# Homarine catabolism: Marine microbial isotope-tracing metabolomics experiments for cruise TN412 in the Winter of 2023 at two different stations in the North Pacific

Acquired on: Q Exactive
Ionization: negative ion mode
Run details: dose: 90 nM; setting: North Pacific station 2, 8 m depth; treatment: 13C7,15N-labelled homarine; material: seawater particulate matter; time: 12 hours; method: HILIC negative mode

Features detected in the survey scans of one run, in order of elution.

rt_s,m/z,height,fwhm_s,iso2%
216,117.020,8.1e4,5,-
216,150.030,7.9e4,9,-
216,125.071,7.0e4,6,-
216,112.039,6.3e4,13,-
216,152.082,6.1e4,5,-
216,169.051,6.0e4,8,-
216,114.935,4.9e4,14,-
216,159.031,4.5e4,10,-
217,84.019,1.2e5,7,-
217,113.035,1.1e5,6,-
217,156.056,8.4e4,15,-
217,164.046,8.4e4,5,-
217,147.030,7.4e4,12,-
217,149.082,7.2e4,6,-
217,176.082,7.1e4,32,-
217,228.089,7.0e4,16,-
217,255.100,6.2e4,8,-
217,237.089,6.0e4,14,-
217,143.035,6.0e4,10,-
217,187.073,5.6e4,10,-
217,230.105,5.3e4,22,-
217,151.050,4.9e4,10,-
217,229.084,4.3e4,7,-
217,211.073,4.3e4,9,-
217,115.039,4.2e4,38,-
219,117.045,7.6e4,21,-
219,199.073,5.1e4,17,-
219,137.071,4.1e4,22,-
219,131.043,4.0e4,8,-
220,119.048,4.1e4,9,-
221,115.029,6.8e4,19,-
223,135.944,1.9e5,88,-
223,61.005,5.7e4,6,-
225,61.002,1.1e5,15,-
225,311.169,4.2e4,6,-
226,134.046,5.2e4,13,-
227,61.115,1.4e5,69,-
227,337.906,4.1e4,6,-
227,114.935,4.0e4,6,-
228,184.007,4.5e4,13,-
229,61.017,3.8e5,9,-
229,212.236,4.3e4,14,-
231,61.027,7.3e4,18,-
231,211.911,4.8e4,12,-
231,61.005,4.1e4,8,-
232,119.060,1.4e5,19,-
232,155.035,4.1e4,6,-
233,74.993,4.0e4,9,-
235,87.008,4.4e4,14,-
237,61.004,8.4e4,42,-
238,136.990,5.0e4,9,-
241,152.082,5.3e4,6,-
241,137.054,4.4e4,10,-
243,61.027,7.1e4,17,-
243,93.017,4.1e4,9,-
244,137.046,6.3e4,7,-
244,96.044,5.6e4,6,-
244,139.062,4.4e4,8,-
245,82.029,4.3e5,12,-
245,93.045,9.5e4,32,-
245,119.035,6.0e4,11,-
245,171.138,5.8e4,24,-
245,159.030,5.4e4,9,-
245,149.082,5.1e4,14,-
245,377.983,4.4e4,28,-
245,112.050,4.3e4,5,-
245,123.030,4.0e4,8,-
246,61.001,3.6e5,7,-
246,160.051,1.2e5,5,-
246,239.105,8.2e4,19,-
246,184.007,4.0e4,28,-
247,76.969,2.8e5,71,-
248,211.912,5.8e4,8,-
249,61.017,3.6e5,12,-
250,249.970,1.2e5,187,-
251,239.140,6.4e4,214,-
254,235.121,9.4e4,308,-
256,80.964,2.8e5,15,-
256,61.017,2.5e5,7,-
257,229.084,6.0e4,7,-
257,155.035,5.9e4,14,-
257,119.048,5.4e4,11,-
258,66.009,4.0e5,5,-
258,107.024,3.3e5,6,-
258,138.066,3.2e5,6,-
258,185.083,1.3e5,6,-
258,160.062,1.3e5,9,-
258,110.043,1.3e5,5,-
258,137.035,1.2e5,44,-
258,84.019,1.2e5,6,-
258,123.067,1.2e5,16,-
258,109.051,1.1e5,6,-
258,151.062,1.0e5,6,-
258,79.029,1.0e5,6,-
258,135.030,9.3e4,6,-
258,143.035,8.1e4,7,-
258,228.089,7.9e4,9,-
258,134.059,7.1e4,23,-
258,115.050,7.0e4,21,-
258,187.073,6.7e4,6,-
258,146.054,6.7e4,14,-
258,179.057,6.5e4,8,-
258,85.040,6.4e4,13,-
258,96.044,6.2e4,12,-
258,224.094,6.1e4,22,-
258,230.105,6.0e4,18,-
258,146.046,5.5e4,26,-
258,211.073,5.1e4,8,-
258,243.100,5.0e4,16,-
258,178.062,4.8e4,6,-
258,119.035,4.8e4,6,-
258,108.044,4.6e4,11,-
259,61.027,7.0e4,26,-
259,272.019,5.8e4,19,-
259,191.057,4.4e4,8,-
261,61.004,6.6e4,15,-
263,114.935,5.8e4,25,-
264,61.001,3.7e5,14,-
264,160.972,4.2e4,12,-
265,237.089,5.8e4,28,-
267,160.051,1.5e5,14,-
267,164.046,7.1e4,12,-
267,140.977,5.1e4,22,-
267,164.057,4.4e4,11,-
268,124.051,3.9e5,12,-
268,122.035,3.9e5,12,-
268,157.051,3.9e5,13,-
268,97.040,2.3e5,15,-
268,189.078,2.0e5,11,-
268,198.078,1.8e5,11,-
268,119.060,1.8e5,21,-
268,93.008,1.7e5,11,-
268,162.078,1.6e5,12,-
268,104.024,1.3e5,8,-
268,114.019,1.3e5,12,-
268,174.078,1.2e5,12,-
268,158.046,1.2e5,7,-
268,125.035,1.2e5,11,-
268,190.073,1.2e5,13,-
268,173.046,1.1e5,26,-
268,95.060,1.0e5,10,-
268,110.975,9.8e4,12,-
268,148.062,9.7e4,12,-
268,196.062,7.7e4,9,-
268,166.062,7.5e4,20,-
268,139.050,7.0e4,14,-
268,243.100,6.3e4,11,-
268,255.100,5.4e4,8,-
268,119.048,5.4e4,8,-
268,176.057,5.4e4,22,-
268,227.105,5.2e4,11,-
268,158.035,4.7e4,6,-
268,110.024,4.6e4,49,-
268,172.051,4.1e4,13,-
269,177.078,2.7e5,7,-
269,144.056,2.4e5,12,-
269,121.040,2.1e5,13,-
269,161.082,1.6e5,13,-
269,161.046,1.3e5,7,-
269,216.089,1.2e5,9,-
269,156.056,1.2e5,7,-
269,200.094,1.1e5,12,-
269,119.024,1.1e5,12,-
269,158.072,1.1e5,11,-
269,204.089,1.0e5,10,-
269,164.082,1.0e5,11,-
269,142.040,9.9e4,7,-
269,155.036,7.0e4,15,-
269,169.051,6.5e4,7,-
269,200.057,6.1e4,7,-
269,193.073,5.9e4,30,-
269,218.105,5.9e4,28,-
269,149.082,5.7e4,18,-
269,170.046,5.5e4,7,-
269,178.061,5.4e4,14,-
269,103.029,4.9e4,17,-
269,149.054,4.4e4,16,-
270,147.067,4.3e5,12,-
270,159.067,3.9e5,11,-
270,80.964,3.7e5,45,-
270,186.078,3.6e5,11,-
270,95.024,3.4e5,13,-
270,90.009,3.1e5,11,-
270,65.997,3.0e5,26,-
270,175.062,2.9e5,21,-
270,146.071,2.6e5,13,-
270,162.067,2.5e5,12,-
270,172.062,2.5e5,10,-
270,135.067,2.3e5,11,-
270,108.019,2.2e5,8,-
270,69.008,2.2e5,8,-
270,149.046,2.1e5,11,-
270,173.083,2.1e5,12,-
270,89.013,1.8e5,11,-
270,76.987,1.8e5,7,-
270,133.040,1.5e5,10,-
270,185.083,1.4e5,9,-
270,146.035,1.3e5,8,-
270,210.059,1.3e5,17,-
270,187.062,1.2e5,15,-
270,225.089,1.2e5,10,-
270,160.062,1.2e5,8,-
270,213.089,1.2e5,8,-
270,199.073,9.1e4,9,-
270,174.067,8.7e4,14,-
270,117.020,8.4e4,12,-
270,211.073,7.2e4,8,-
270,138.019,7.0e4,20,-
270,137.046,6.8e4,17,-
270,150.030,6.3e4,8,-
270,139.061,5.9e4,8,-
270,94.004,5.8e4,28,-
270,76.003,5.7e4,18,-
270,114.935,5.4e4,6,-
270,112.051,5.4e4,16,-
270,110.071,5.0e4,7,-
270,93.019,4.8e4,23,-
270,197.083,4.6e4,6,-
270,205.073,4.6e4,5,-
270,151.050,4.3e4,22,-
271,96.056,3.2e5,13,-
271,108.056,2.7e5,12,-
271,134.071,2.5e5,8,-
271,67.029,2.4e5,13,-
271,116.024,2.2e5,11,-
271,201.078,1.4e5,6,-
271,184.062,1.3e5,8,-
271,202.073,1.3e5,21,-
271,183.067,1.2e5,11,-
271,210.078,1.1e5,9,-
271,188.093,1.1e5,7,-
271,191.093,1.1e5,7,-
271,94.029,1.1e5,24,-
271,122.071,1.0e5,11,-
271,94.040,1.0e5,11,-
271,226.054,9.5e4,10,-
271,119.035,7.6e4,11,-
271,140.046,7.0e4,21,-
271,187.073,6.9e4,10,-
271,229.084,6.9e4,10,-
271,122.024,6.8e4,22,-
271,137.071,6.2e4,9,-
271,201.089,6.0e4,22,-
271,159.030,5.3e4,14,-
271,241.084,5.2e4,20,-
271,96.019,4.9e4,6,-
271,191.057,4.9e4,7,-
271,72.992,4.9e4,19,-
271,73.016,4.5e4,10,-
271,154.061,4.2e4,20,-
271,215.094,4.1e4,6,-
272,84.950,1.3e5,11,-
272,112.998,6.2e4,19,-
272,199.170,4.8e4,47,-
272,97.003,4.7e4,8,-
272,78.918,4.3e4,6,-
273,117.045,7.2e4,26,-
274,212.017,4.9e4,144,-
275,61.017,2.0e5,5,-
276,61.017,3.9e5,7,-
276,211.912,5.5e4,5,-
276,61.002,1.4e5,7,-
277,148.112,5.4e4,49,-
277,546.825,4.1e4,10,-
277,101.980,4.0e4,6,-
278,284.268,1.1e5,24,-
278,211.279,4.1e4,36,-
281,192.052,4.5e4,10,-
282,194.906,4.6e4,36,-
282,337.906,4.4e4,65,-
283,117.020,7.3e4,6,-
283,149.082,7.1e4,6,-
283,85.040,5.9e4,12,-
283,147.055,4.0e4,7,-
284,155.001,1.1e5,17,-
284,61.036,7.0e4,38,-
284,473.283,6.3e4,30,-
284,249.098,4.9e4,11,-
285,76.969,3.5e5,42,-
285,87.044,3.3e5,119,-
286,227.202,4.3e4,9,-
287,134.046,1.3e5,8,-
288,61.017,2.3e5,6,-
288,61.003,9.3e4,5,-
288,61.027,7.6e4,44,-
288,211.912,5.2e4,8,-
289,214.081,1.7e5,185,-
289,114.935,5.4e4,22,-
291,215.009,5.3e4,100,-
291,95.975,4.0e4,18,-
292,212.132,4.6e4,64,-
295,146.046,5.6e4,7,-
296,103.039,1.1e5,33,-
296,140.977,5.6e4,17,-
296,114.935,5.2e4,17,-
299,95.979,1.4e5,69,-
299,170.996,6.2e4,99,-
299,268.925,4.7e4,9,-
300,61.017,3.2e5,7,-
300,87.008,8.3e4,32,-
300,211.912,6.4e4,5,-
301,199.170,4.8e4,13,-
302,134.046,4.2e5,17,-
303,119.043,5.1e4,15,-
303,61.036,4.9e4,12,-
304,115.039,9.4e4,18,-
306,135.970,6.1e4,183,-
306,135.043,4.8e4,20,-
307,61.002,1.6e5,9,-
307,117.020,5.0e4,14,-
308,61.027,8.3e4,11,-
308,139.062,5.2e4,5,-
308,154.061,4.1e4,10,-
309,189.089,4.2e4,17,-
310,71.013,4.7e4,19,-
311,211.912,5.9e4,10,-
311,119.035,5.5e4,17,-
311,72.992,4.6e4,27,-
312,61.027,6.5e4,8,-
313,171.138,4.4e4,16,-
313,73.016,4.0e4,9,-
314,61.017,3.4e5,11,-
314,96.044,5.1e4,31,-
315,116.927,2.9e5,27,-
315,226.943,4.2e4,10,-
316,122.035,2.8e5,19,-
316,66.017,5.8e4,7,-
316,218.068,4.4e4,15,-
316,224.094,4.4e4,13,-
316,272.019,4.0e4,49,-
319,152.082,6.1e4,11,-
319,176.057,5.5e4,29,-
319,612.797,4.2e4,13,-
319,172.051,4.1e4,11,-
320,148.062,1.1e5,47,-
320,61.002,9.1e4,10,-
320,242.105,6.4e4,17,-
320,229.084,6.2e4,8,-
320,193.073,4.7e4,7,-
320,223.074,4.4e4,5,-
320,64.018,4.2e4,9,-
321,180.077,4.1e4,19,-
322,93.000,2.8e5,14,-
322,74.990,7.9e4,14,-
322,94.004,5.5e4,8,-
322,347.886,4.6e4,7,-
322,132.019,4.2e4,6,-
323,76.969,3.6e5,30,-
323,135.944,1.5e5,177,-
323,166.062,7.2e4,10,-
323,76.003,5.9e4,39,-
323,61.027,5.3e4,14,-
323,71.013,5.3e4,10,-
323,116.034,5.1e4,7,-
323,377.983,4.9e4,77,-
323,238.128,4.8e4,9,-
323,123.913,4.0e4,20,-
323,311.169,4.0e4,12,-
324,122.967,2.6e5,95,-
324,72.008,5.7e4,109,-
324,110.024,5.3e4,39,-
326,174.078,1.5e5,64,-
326,121.059,6.9e4,74,-
326,108.044,5.5e4,30,-
326,312.011,5.3e4,94,-
326,139.062,5.1e4,10,-
326,148.070,4.4e4,17,-
327,278.116,4.2e4,5,-
328,137.071,5.9e4,29,-
328,172.070,5.0e4,18,-
328,107.060,4.6e4,17,-
328,199.170,4.3e4,18,-
329,117.045,9.1e4,13,-
329,237.089,7.4e4,17,-
329,147.055,7.1e4,60,-
329,164.065,5.2e4,7,-
329,158.055,5.1e4,17,-
329,170.046,4.7e4,18,-
329,122.054,4.4e4,44,-
330,92.032,1.3e5,52,-
330,61.027,7.1e4,20,-
330,171.138,4.7e4,18,-
330,473.283,4.6e4,10,-
331,96.044,4.5e4,14,-
332,61.004,7.0e4,17,-
332,180.077,4.7e4,4,-
332,188.082,4.0e4,9,-
333,203.093,1.0e5,14,-
333,166.061,8.9e4,7,-
333,176.082,8.1e4,14,-
333,99.055,4.9e4,16,-
333,97.003,4.6e4,6,-
334,207.066,7.5e4,27,-
334,202.073,1.5e5,21,-
334,164.082,1.2e5,30,-
334,123.019,7.8e4,28,-
334,149.082,7.3e4,33,-
334,178.061,6.4e4,35,-
334,132.039,5.7e4,16,-
334,178.073,5.1e4,6,-
